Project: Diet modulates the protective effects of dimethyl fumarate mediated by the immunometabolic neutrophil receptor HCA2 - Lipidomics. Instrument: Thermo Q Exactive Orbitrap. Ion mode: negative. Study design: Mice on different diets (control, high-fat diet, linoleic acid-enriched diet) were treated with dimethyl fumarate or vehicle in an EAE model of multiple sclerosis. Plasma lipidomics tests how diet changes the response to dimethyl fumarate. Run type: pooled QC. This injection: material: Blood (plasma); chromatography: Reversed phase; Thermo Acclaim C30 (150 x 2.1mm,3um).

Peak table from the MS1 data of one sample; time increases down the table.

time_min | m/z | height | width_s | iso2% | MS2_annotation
7.42 | 874.561 | 4.1e6 | 12 | 16 |
7.42 | 588.467 | 9.2e5 | 10 | 7 |
7.42 | 1010.536 | 5.3e5 | 12 | 19 |
7.44 | 824.545 | 3.5e6 | 15 | - | PC 36:5, C44H78NO8P [M+HCOO]-
7.44 | 942.548 | 6.8e5 | 12 | 18 |
7.44 | 892.532 | 5.1e5 | 15 | - | C46H80NNaO12P-
7.50 | 774.530 | 4.5e6 | 14 | 12 | PC 32:2, C40H76NO8P [M+HCOO]-
7.50 | 881.519 | 1.1e6 | 10 | 17 | PI 38:6, C47H79O13P [M-H]-
7.50 | 714.509 | 8.1e5 | 14 | 12 |
7.50 | 842.517 | 5.5e5 | 14 | 15 |
7.50 | 910.505 | 4.4e5 | 12 | 17 |
7.54 | 1472.826 | 4.7e5 | 12 | 43 |
7.61 | 848.545 | 6.7e5 | 15 | - |
7.65 | 733.550 | 2.0e6 | 12 | 9 |
7.67 | 868.532 | 1.0e6 | 20 | 20 | C44H80NNaO12P-
7.67 | 673.529 | 8.5e5 | 12 | 10 |
7.67 | 936.520 | 6.9e5 | 20 | 27 |
7.67 | 1004.507 | 6.4e5 | 18 | 23 |
7.67 | 1072.494 | 4.3e5 | 18 | 27 |
7.72 | 800.545 | 8.1e6 | 20 | 15 | PC 34:3, C42H78NO8P [M+HCOO]-
7.72 | 740.524 | 1.1e6 | 20 | 11 | C41H76NO8P [M-H]-
7.75 | 850.561 | 1.6e7 | 14 | 16 | PC 38:6, C46H80NO8P [M+HCOO]-
7.75 | 918.548 | 2.2e6 | 14 | 16 | C48H82NNaO12P-
7.75 | 986.536 | 1.6e6 | 12 | 16 |
7.75 | 790.541 | 1.3e6 | 14 | 13 |
7.75 | 1054.523 | 1.0e6 | 14 | 18 |
7.75 | 1122.510 | 7.4e5 | 12 | 22 |
7.75 | 807.503 | 5.4e5 | 12 | 15 | PI 32:1, C41H77O13P [M-H]-
7.75 | 1190.497 | 4.8e5 | 16 | 24 |
7.79 | 732.563 | 1.5e6 | 12 | - |
7.79 | 778.569 | 7.0e5 | 12 | - |
7.86 | 763.561 | 6.4e5 | 12 | - |
7.88 | 857.519 | 2.4e7 | 12 | 15 |
7.88 | 925.507 | 3.3e6 | 12 | 16 |
7.88 | 993.494 | 1.7e6 | 12 | 17 |
7.88 | 1061.481 | 1.2e6 | 12 | 19 |
7.88 | 1129.468 | 9.0e5 | 10 | 19 |
7.88 | 1197.456 | 4.6e5 | 12 | - |
7.98 | 826.561 | 2.7e7 | 15 | 14 |
7.98 | 883.535 | 1.1e7 | 12 | 16 |
7.98 | 894.548 | 3.2e6 | 15 | 18 |
7.98 | 766.539 | 2.9e6 | 15 | 12 |
7.98 | 962.536 | 2.1e6 | 15 | 15 |
7.98 | 1030.523 | 1.4e6 | 17 | 16 |
7.98 | 951.522 | 1.4e6 | 12 | - |
7.98 | 1098.510 | 9.2e5 | 17 | 19 |
7.98 | 1019.510 | 6.4e5 | 12 | - |
7.98 | 1608.119 | 5.2e5 | 10 | 48 |
7.98 | 1744.094 | 5.0e5 | 10 | 35 |
7.98 | 1676.108 | 5.0e5 | 10 | 50 |
7.98 | 1166.498 | 5.0e5 | 19 | 24 |
7.98 | 1087.497 | 4.2e5 | 12 | - |
8.04 | 900.577 | 9.7e5 | 15 | 20 | C50H82NO8P [M+HCOO]-
8.04 | 812.546 | 7.5e5 | 13 | - |
8.04 | 762.507 | 4.8e5 | 13 | - |
8.09 | 833.520 | 6.1e6 | 13 | 15 |
8.09 | 901.508 | 8.3e5 | 13 | 15 | C44H79NaO15P-
8.09 | 969.494 | 4.9e5 | 13 | 22 |
8.20 | 1474.844 | 1.0e6 | 12 | 37 |
8.20 | 927.525 | 4.4e5 | 12 | 15 |
8.22 | 859.536 | 2.7e6 | 12 | 14 |
8.22 | 820.515 | 1.4e6 | 12 | 13 |
8.29 | 801.549 | 2.5e6 | 17 | 7 |
8.29 | 740.525 | 7.6e5 | 15 | - |
8.29 | 868.534 | 7.3e5 | 12 | 13 |
8.29 | 936.522 | 5.5e5 | 12 | 17 |
8.29 | 738.509 | 5.0e5 | 11 | - |
8.29 | 1004.509 | 4.4e5 | 12 | 19 |
8.29 | 1173.763 | 4.0e5 | 16 | - |
8.33 | 1175.777 | 2.1e6 | 12 | 34 |
8.33 | 788.546 | 1.6e6 | 15 | - | PC 33:2, C41H78NO8P [M+HCOO]-
8.36 | 849.614 | 4.2e5 | 12 | - |
8.44 | 850.561 | 1.0e8 | 14 | 16 |
8.44 | 1656.120 | 3.7e6 | 14 | 62 |
8.44 | 828.564 | 2.0e6 | 13 | 17 |
8.44 | 864.576 | 1.1e6 | 14 | 13 | C48H83NO10P-
8.44 | 814.561 | 8.4e5 | 19 | - |
8.44 | 1860.082 | 5.7e5 | 14 | 59 |
8.44 | 2426.660 | 5.6e5 | 12 | - |
8.44 | 2529.653 | 4.8e5 | 12 | 108 |
8.49 | 747.566 | 4.4e7 | 14 | 11 |
8.49 | 687.545 | 1.6e7 | 14 | 10 |
8.49 | 790.539 | 9.5e6 | 14 | 15 | C45H78NO8P [M-H]-
8.49 | 918.548 | 6.7e6 | 17 | 18 | C48H82NNaO12P-
8.49 | 1553.125 | 3.8e6 | 14 | 50 |
8.49 | 815.554 | 3.3e6 | 17 | 26 |
8.49 | 1724.107 | 2.1e6 | 14 | 69 |
8.49 | 1621.112 | 2.1e6 | 14 | 51 |
8.49 | 1689.101 | 1.2e6 | 14 | 64 |
8.49 | 1792.093 | 1.2e6 | 14 | 63 |
8.49 | 1450.131 | 9.5e5 | 12 | 53 |
8.49 | 2462.665 | 8.1e5 | 12 | - |
8.49 | 714.553 | 8.0e5 | 12 | - |
8.49 | 1757.087 | 6.8e5 | 14 | 66 |
8.49 | 840.533 | 6.6e5 | 17 | 42 |
8.49 | 2360.682 | 6.2e5 | 12 | - |
8.49 | 1518.120 | 6.2e5 | 12 | 46 |
8.49 | 850.493 | 5.2e5 | 14 | - |
8.49 | 2494.644 | 4.4e5 | 12 | - |
8.49 | 760.557 | 4.3e5 | 12 | - |
8.54 | 986.536 | 2.6e6 | 21 | 17 |
8.54 | 1054.523 | 1.2e6 | 23 | 23 |
8.54 | 1682.136 | 7.9e5 | 12 | 58 |
8.54 | 860.537 | 7.2e5 | 14 | - |
8.54 | 951.528 | 6.3e5 | 21 | 24 |
8.59 | 876.577 | 1.6e7 | 16 | 17 | PC 40:7, C48H82NO8P [M+HCOO]-
8.59 | 750.530 | 4.1e6 | 16 | 11 | PC 30:0, C38H76NO8P [M+HCOO]-
8.59 | 944.565 | 1.8e6 | 16 | 15 | C50H84NNaO12P-
8.59 | 690.509 | 8.2e5 | 19 | - |
8.59 | 1122.511 | 6.4e5 | 23 | - |
8.59 | 1750.122 | 5.6e5 | 14 | - |
8.64 | 782.639 | 9.5e6 | 15 | 12 |
8.64 | 796.514 | 2.2e6 | 14 | - |
8.64 | 1398.811 | 8.7e5 | 13 | - |
8.64 | 1012.552 | 7.7e5 | 16 | 20 |
8.64 | 885.549 | 4.8e5 | 21 | - |
8.64 | 1080.540 | 4.4e5 | 13 | - |
8.67 | 722.617 | 2.3e6 | 15 | 12 |
8.67 | 850.624 | 1.3e6 | 18 | - |
8.67 | 753.543 | 9.6e5 | 15 | - |
8.67 | 918.614 | 6.5e5 | 12 | - |
8.67 | 986.601 | 4.1e5 | 10 | - |
8.71 | 871.535 | 1.5e6 | 13 | 13 | PI 37:4, C46H81O13P [M-H]-
8.71 | 836.582 | 5.1e5 | 15 | - |
8.71 | 1048.497 | 4.2e5 | 9 | - |
8.75 | 716.524 | 3.6e6 | 14 | 9 |
8.75 | 844.533 | 1.7e6 | 11 | - |
8.75 | 822.531 | 1.5e6 | 13 | - |
8.75 | 912.521 | 1.0e6 | 11 | - |
8.75 | 980.509 | 7.1e5 | 9 | - |
8.79 | 776.546 | 2.2e7 | 14 | 12 |
8.79 | 762.509 | 6.6e6 | 14 | 13 | PE 38:6, C43H74NO8P [M-H]-
8.79 | 962.536 | 2.6e6 | 18 | - |
8.79 | 773.582 | 1.3e6 | 14 | 14 | SM 36:2;O2, C41H81N2O6P [M+HCOO]-
8.79 | 1030.523 | 1.1e6 | 18 | - |
8.79 | 1626.095 | 1.0e6 | 18 | - |
8.79 | 627.500 | 6.7e5 | 14 | - |
8.79 | 1694.086 | 6.2e5 | 18 | - |
8.79 | 830.496 | 5.8e5 | 11 | - |
8.79 | 902.592 | 4.7e5 | 14 | - |
8.79 | 1098.511 | 4.0e5 | 11 | - |
8.85 | 1558.104 | 1.8e6 | 12 | - |
8.85 | 2340.660 | 5.6e5 | 12 | - |
8.85 | 1544.067 | 5.2e5 | 12 | - |
8.85 | 908.564 | 4.2e5 | 16 | - |
8.85 | 1598.093 | 4.1e5 | 14 | - |
8.90 | 826.562 | 2.4e8 | 16 | 15 |
8.90 | 766.540 | 2.7e7 | 16 | 13 |
8.90 | 1608.120 | 1.6e7 | 14 | 52 |
8.90 | 740.547 | 1.4e7 | 14 | - |
8.90 | 894.548 | 8.8e6 | 16 | 16 |
8.90 | 1676.109 | 4.9e6 | 16 | 53 |
8.90 | 2389.673 | 2.6e6 | 14 | - |
8.90 | 840.576 | 2.4e6 | 16 | - |
8.90 | 1744.095 | 1.8e6 | 16 | 50 |
8.90 | 2457.656 | 1.7e6 | 14 | - |
8.90 | 816.532 | 1.2e6 | 14 | 38 |
8.90 | 1523.110 | 1.1e6 | 14 | - |
8.90 | 772.514 | 9.8e5 | 14 | - |
8.90 | 739.541 | 8.9e5 | 10 | - |
8.90 | 2525.645 | 6.8e5 | 14 | - |
8.90 | 1812.082 | 5.7e5 | 16 | 64 |
8.90 | 767.486 | 5.5e5 | 14 | - |
8.90 | 2595.636 | 4.7e5 | 14 | - |
8.95 | 1634.135 | 5.2e6 | 14 | 58 |
8.95 | 792.556 | 4.8e6 | 17 | 12 |
8.95 | 698.558 | 2.6e6 | 14 | - |
8.95 | 1702.124 | 2.0e6 | 14 | - |
8.95 | 788.524 | 1.2e6 | 14 | - | C45H76NO8P [M-H]-
8.95 | 2415.685 | 9.8e5 | 23 | - |
8.95 | 2483.668 | 7.1e5 | 10 | - |
8.95 | 843.549 | 4.7e5 | 19 | - |
8.95 | 808.535 | 4.4e5 | 14 | - |
9.01 | 852.576 | 6.0e7 | 17 | 15 | PC 38:5, C46H82NO8P [M+HCOO]-
9.01 | 920.564 | 3.7e6 | 11 | 14 | C48H84NNaO12P-
9.01 | 1652.110 | 1.5e6 | 13 | - |
9.01 | 1660.154 | 1.1e6 | 11 | - |
9.01 | 988.552 | 9.3e5 | 11 | - |
9.01 | 849.612 | 9.2e5 | 19 | - |
9.01 | 1720.096 | 7.7e5 | 20 | - |
9.01 | 2366.677 | 5.7e5 | 17 | - |
9.01 | 866.591 | 5.5e5 | 17 | - | C48H85NO10P-
9.01 | 2435.670 | 4.5e5 | 19 | - |
9.08 | 1611.135 | 3.8e6 | 23 | - |
9.08 | 1584.121 | 3.7e6 | 13 | - |
9.08 | 2341.672 | 1.0e6 | 20 | - |
9.08 | 2410.658 | 4.4e5 | 19 | - |
9.12 | 802.562 | 3.6e8 | 17 | 13 |
9.12 | 742.540 | 5.2e7 | 17 | - |
9.12 | 1560.121 | 3.4e7 | 13 | 49 |
9.12 | 870.548 | 8.4e6 | 23 | 14 |
9.12 | 2317.673 | 6.5e6 | 13 | 108 |
9.12 | 1628.107 | 5.0e6 | 17 | 53 |
9.12 | 816.576 | 3.6e6 | 17 | 15 |
9.12 | 859.534 | 2.0e6 | 17 | - | PI 36:3, C45H81O13P [M-H]-
9.12 | 2385.660 | 1.9e6 | 17 | 96 |
9.12 | 804.523 | 1.1e6 | 16 | - |
9.12 | 745.547 | 1.1e6 | 13 | - |
9.12 | 798.530 | 9.3e5 | 20 | - |
9.12 | 743.488 | 8.1e5 | 17 | - | C40H73O10P [M-H]-
9.12 | 749.582 | 7.9e5 | 17 | - | SM 34:0;O2, C39H81N2O6P [M+HCOO]-
9.12 | 846.586 | 5.3e5 | 17 | - |
9.12 | 884.566 | 4.3e5 | 17 | - |
9.17 | 909.551 | 1.5e6 | 14 | - | PI 40:6, C49H83O13P [M-H]-
9.17 | 792.528 | 1.3e6 | 17 | 42 |
9.17 | 1696.096 | 1.0e6 | 23 | 52 |
9.17 | 2453.645 | 5.8e5 | 21 | 93 |
9.17 | 293.176 | 5.0e5 | 21 | - | C17H25O4-
9.24 | 738.509 | 8.8e6 | 14 | 10 | PE 36:4, C41H74NO8P [M-H]-
9.24 | 1586.135 | 7.7e6 | 20 | 54 |
9.24 | 2411.672 | 1.0e6 | 20 | - |
9.24 | 361.163 | 8.2e5 | 33 | - | C18H26NaO6-
9.24 | 822.529 | 6.3e5 | 17 | - |
9.24 | 1496.069 | 5.9e5 | 11 | - |
9.30 | 828.577 | 7.6e7 | 20 | 15 |
9.30 | 768.556 | 8.0e6 | 20 | 11 | C43H80NO8P [M-H]-
9.30 | 1654.125 | 2.8e6 | 20 | 44 |
9.30 | 1612.147 | 2.3e6 | 27 | 54 |
9.30 | 2370.705 | 8.6e5 | 23 | 51 |
9.30 | 2437.685 | 5.4e5 | 23 | 88 |
9.30 | 819.551 | 5.3e5 | 29 | 23 |
9.30 | 843.595 | 5.1e5 | 14 | - |
9.30 | 806.498 | 4.4e5 | 14 | - |
9.30 | 2479.663 | 4.2e5 | 17 | 109 |
9.36 | 896.564 | 4.7e6 | 20 | 15 |
9.36 | 1722.112 | 1.3e6 | 17 | 52 |
9.36 | 1680.140 | 1.1e6 | 17 | 53 |
9.36 | 1790.099 | 6.7e5 | 16 | 56 |
9.36 | 1748.126 | 6.4e5 | 16 | 46 |
9.36 | 1522.084 | 4.3e5 | 13 | 47 |
9.36 | 818.546 | 4.3e5 | 20 | - |
9.40 | 764.524 | 5.8e6 | 16 | - | C43H76NO8P [M-H]-
9.40 | 835.535 | 3.4e6 | 16 | 16 | PI 34:1, C43H81O13P [M-H]-
9.40 | 964.552 | 1.9e6 | 19 | 16 |
9.40 | 938.537 | 1.9e6 | 28 | 15 |
9.40 | 1032.539 | 9.9e5 | 15 | 18 |
9.40 | 864.577 | 9.5e5 | 15 | - | C48H83NO10P-
9.40 | 1006.524 | 9.2e5 | 19 | 19 |
9.40 | 832.511 | 7.0e5 | 12 | - |
9.40 | 1100.527 | 4.9e5 | 15 | - |
9.46 | 780.520 | 9.1e5 | 23 | - |
9.46 | 1074.511 | 5.5e5 | 12 | - |
9.50 | 1001.568 | 6.6e5 | 8 | - |
9.50 | 782.496 | 4.9e5 | 12 | - |
9.50 | 1623.151 | 4.2e5 | 18 | - |
9.55 | 714.509 | 4.0e6 | 12 | 10 | PE 34:2, C39H74NO8P [M-H]-
9.55 | 920.565 | 2.5e6 | 21 | - | C48H84NNaO12P-
9.55 | 865.593 | 2.1e6 | 16 | 24 |
9.55 | 933.581 | 1.0e6 | 12 | 17 |
9.55 | 988.552 | 9.7e5 | 21 | - |
9.55 | 1550.210 | 7.0e5 | 9 | - |
9.55 | 1555.165 | 5.8e5 | 12 | - |
9.55 | 806.535 | 4.0e5 | 25 | - |
9.60 | 797.606 | 3.9e7 | 16 | 12 |
9.60 | 852.577 | 3.8e7 | 16 | 25 | PC 38:5, C46H82NO8P [M+HCOO]-
9.60 | 737.584 | 5.5e6 | 16 | 11 |
9.60 | 792.557 | 3.4e6 | 16 | - | C45H80NO8P [M-H]-
9.60 | 1638.156 | 2.9e6 | 16 | 51 |
9.60 | 796.600 | 2.4e6 | 16 | - |
9.60 | 1706.145 | 1.1e6 | 16 | 52 |
9.60 | 836.582 | 1.1e6 | 19 | 12 | C47H83NO9P-
9.60 | 1605.181 | 1.0e6 | 13 | 65 |
9.60 | 1761.115 | 9.6e5 | 13 | 77 |
9.60 | 1581.181 | 9.1e5 | 16 | 50 |
9.60 | 1636.153 | 8.7e5 | 16 | - |
9.60 | 1643.111 | 6.8e5 | 16 | 67 |
9.60 | 1673.166 | 5.7e5 | 13 | 74 |
9.60 | 1660.155 | 5.3e5 | 13 | 65 |
9.60 | 1649.169 | 4.3e5 | 19 | 44 |
9.60 | 2446.725 | 4.1e5 | 10 | - |
9.65 | 885.551 | 1.7e8 | 13 | 16 |
9.65 | 953.538 | 7.4e6 | 16 | 20 |
9.65 | 1772.106 | 3.7e6 | 13 | 65 |
9.65 | 1669.128 | 2.5e6 | 13 | 61 |
9.65 | 1693.128 | 2.4e6 | 16 | 69 |
9.65 | 790.562 | 2.2e6 | 16 | - |
9.65 | 1794.086 | 1.7e6 | 13 | 58 |
9.65 | 1737.114 | 9.8e5 | 16 | 59 |
9.65 | 862.597 | 6.5e5 | 16 | - | C49H85NO9P-
9.65 | 1862.072 | 6.4e5 | 13 | - |
9.65 | 2578.650 | 5.9e5 | 13 | 98 |
9.65 | 985.474 | 4.8e5 | 11 | - |
9.65 | 2557.680 | 4.3e5 | 13 | - |
9.72 | 746.514 | 3.5e6 | 13 | - |
9.72 | 740.524 | 2.7e6 | 16 | - | PE 36:3, C41H76NO8P [M-H]-
9.72 | 1021.526 | 2.1e6 | 19 | 18 |
9.72 | 1089.513 | 8.3e5 | 19 | 19 |
9.72 | 1805.100 | 5.8e5 | 16 | 39 |
9.72 | 943.510 | 4.2e5 | 16 | - |
9.77 | 878.593 | 6.8e6 | 19 | 17 | PC 40:6, C48H84NO8P [M+HCOO]-
9.77 | 810.567 | 2.5e6 | 16 | - |
9.77 | 772.530 | 7.9e5 | 16 | - |
9.77 | 794.569 | 7.1e5 | 28 | - |
9.77 | 946.581 | 6.4e5 | 16 | - |
9.87 | 861.552 | 1.3e7 | 15 | 15 |
9.87 | 840.578 | 4.1e6 | 15 | - | PC 37:4, C45H82NO8P [M+HCOO]-
9.87 | 851.631 | 2.2e6 | 15 | 15 |
9.87 | 929.540 | 1.8e6 | 15 | 16 | C46H83NaO15P-
9.87 | 997.528 | 8.5e5 | 15 | 18 |
9.87 | 1065.515 | 5.6e5 | 12 | - |
9.87 | 908.566 | 5.0e5 | 15 | - |
9.92 | 810.532 | 4.7e5 | 14 | - |
9.97 | 709.555 | 1.9e6 | 14 | 10 |
10.02 | 764.527 | 1.6e6 | 14 | - | PE 38:5, C43H76NO8P [M-H]-
10.15 | 812.584 | 5.6e6 | 18 | 15 |
10.15 | 786.568 | 6.9e5 | 17 | - |
10.15 | 880.571 | 6.2e5 | 11 | 16 |
10.15 | 948.558 | 4.0e5 | 15 | 18 |
10.19 | 816.579 | 7.7e6 | 18 | - | PC 35:2, C43H82NO8P [M+HCOO]-
10.19 | 838.599 | 4.9e6 | 18 | 13 |
10.19 | 722.515 | 3.8e6 | 15 | 11 | C41H74NO7P [M-H]-
10.19 | 884.566 | 9.8e5 | 18 | - | C45H84NNaO12P-
10.19 | 756.557 | 8.8e5 | 18 | 12 | C42H80NO8P [M-H]-
10.19 | 752.562 | 6.9e5 | 18 | 15 |
10.19 | 790.503 | 6.5e5 | 15 | - |
10.19 | 906.585 | 6.5e5 | 15 | - | C48H86NNaO11P-
10.19 | 952.553 | 5.8e5 | 18 | - |
10.19 | 974.574 | 4.3e5 | 15 | - |
10.19 | 1020.541 | 4.2e5 | 15 | - |
10.24 | 473.401 | 5.8e6 | 12 | 7 |
10.24 | 896.565 | 2.7e6 | 15 | 16 |
10.24 | 964.553 | 1.7e6 | 15 | 17 |
10.24 | 1032.540 | 1.1e6 | 15 | 19 |
10.24 | 842.593 | 9.8e5 | 18 | - |
10.24 | 1100.527 | 6.8e5 | 15 | 22 |
10.24 | 519.406 | 5.4e5 | 12 | - |
10.24 | 1168.515 | 4.4e5 | 15 | - |
10.24 | 778.578 | 4.3e5 | 12 | - |
10.24 | 1058.556 | 4.0e5 | 44 | - |
10.30 | 828.578 | 2.2e7 | 19 | - |
10.30 | 854.593 | 7.9e6 | 29 | 16 | PC 38:4, C46H84NO8P [M+HCOO]-
10.30 | 768.556 | 2.5e6 | 19 | - | C43H80NO8P [M-H]-
10.30 | 748.530 | 1.3e6 | 19 | - |
10.30 | 922.581 | 1.1e6 | 24 | 15 |
10.30 | 990.569 | 6.1e5 | 24 | 23 |
10.36 | 794.572 | 6.3e5 | 21 | 15 |
10.36 | 1662.171 | 5.4e5 | 10 | 71 |
10.36 | 1730.157 | 4.4e5 | 10 | - |
10.40 | 878.593 | 4.3e7 | 16 | 18 | PC 40:6, C48H84NO8P [M+HCOO]-
10.40 | 946.581 | 5.0e6 | 16 | 19 |
10.40 | 887.566 | 3.7e6 | 16 | 18 | PI 38:3, C47H85O13P [M-H]-
10.40 | 818.573 | 2.9e6 | 16 | 13 |
10.40 | 1014.568 | 2.5e6 | 12 | 18 |
10.40 | 911.567 | 1.6e6 | 16 | 19 | PI 40:5, C49H85O13P [M-H]-
10.40 | 1082.556 | 1.3e6 | 16 | 22 |
10.40 | 582.511 | 9.6e5 | 13 | - |
10.40 | 1712.186 | 8.9e5 | 12 | 62 |
10.40 | 1150.542 | 6.9e5 | 12 | - |
10.40 | 1780.173 | 6.8e5 | 12 | 76 |
10.40 | 904.609 | 6.0e5 | 16 | 23 |
10.40 | 1848.161 | 5.0e5 | 12 | - |
10.40 | 868.565 | 4.1e5 | 16 | - |
10.40 | 892.608 | 4.0e5 | 16 | - |
10.40 | 955.556 | 4.0e5 | 16 | - |
10.46 | 775.599 | 4.1e6 | 16 | 12 | SM 36:1;O2, C41H83N2O6P [M+HCOO]-
10.46 | 788.583 | 1.6e6 | 16 | 11 |
10.46 | 1452.858 | 1.3e6 | 16 | 37 |
10.46 | 846.549 | 1.2e6 | 16 | - |
10.46 | 715.577 | 1.1e6 | 16 | - |
10.46 | 914.536 | 6.0e5 | 13 | - |
10.46 | 843.593 | 5.6e5 | 38 | - |
10.46 | 1612.152 | 5.2e5 | 23 | - |
10.46 | 1680.142 | 4.0e5 | 23 | - |
10.50 | 778.562 | 1.6e7 | 16 | 12 |
10.50 | 824.546 | 3.4e6 | 13 | - |
10.50 | 718.540 | 2.6e6 | 16 | 9 |
10.50 | 1426.843 | 1.1e6 | 13 | 39 |
10.50 | 1706.158 | 5.9e5 | 16 | 66 |
10.50 | 1076.528 | 5.5e5 | 23 | - |
10.50 | 1774.143 | 4.5e5 | 16 | 54 |
10.57 | 1538.136 | 1.2e6 | 13 | 54 |
10.57 | 1638.168 | 1.1e6 | 16 | - |
10.57 | 1008.540 | 1.1e6 | 27 | - |
10.57 | 698.514 | 7.4e5 | 13 | - | C39H74NO7P [M-H]-
10.57 | 1606.122 | 4.9e5 | 13 | - |
10.62 | 804.578 | 2.1e8 | 16 | 13 |
10.62 | 744.556 | 3.0e7 | 16 | 12 |
10.62 | 1564.153 | 1.7e7 | 16 | 49 |
10.62 | 872.564 | 9.7e6 | 21 | 14 |
10.62 | 1632.139 | 5.9e6 | 16 | 50 |
10.62 | 2323.721 | 2.4e6 | 16 | - |
10.62 | 818.594 | 1.9e6 | 12 | 21 |
10.62 | 2391.706 | 1.8e6 | 16 | - |
10.62 | 794.546 | 1.1e6 | 14 | 43 |
10.62 | 724.530 | 5.6e5 | 16 | - |
10.62 | 2527.681 | 4.8e5 | 16 | - |
10.62 | 745.504 | 4.2e5 | 16 | - |
10.67 | 940.552 | 3.1e6 | 23 | 16 |
10.67 | 1700.128 | 2.4e6 | 16 | 49 |
10.67 | 1768.114 | 1.1e6 | 16 | 59 |
10.67 | 2459.693 | 9.3e5 | 16 | - |
10.67 | 2349.736 | 7.4e5 | 12 | 102 |
10.67 | 821.566 | 5.0e5 | 21 | - |
10.67 | 886.580 | 4.4e5 | 16 | - |
10.73 | 1590.167 | 3.3e6 | 16 | 49 |
10.73 | 1478.873 | 1.8e6 | 13 | 42 |
10.73 | 1658.157 | 1.6e6 | 16 | 48 |
10.73 | 1726.142 | 8.8e5 | 13 | 57 |
10.73 | 1009.544 | 6.3e5 | 26 | - |
10.73 | 2417.722 | 5.7e5 | 16 | 106 |
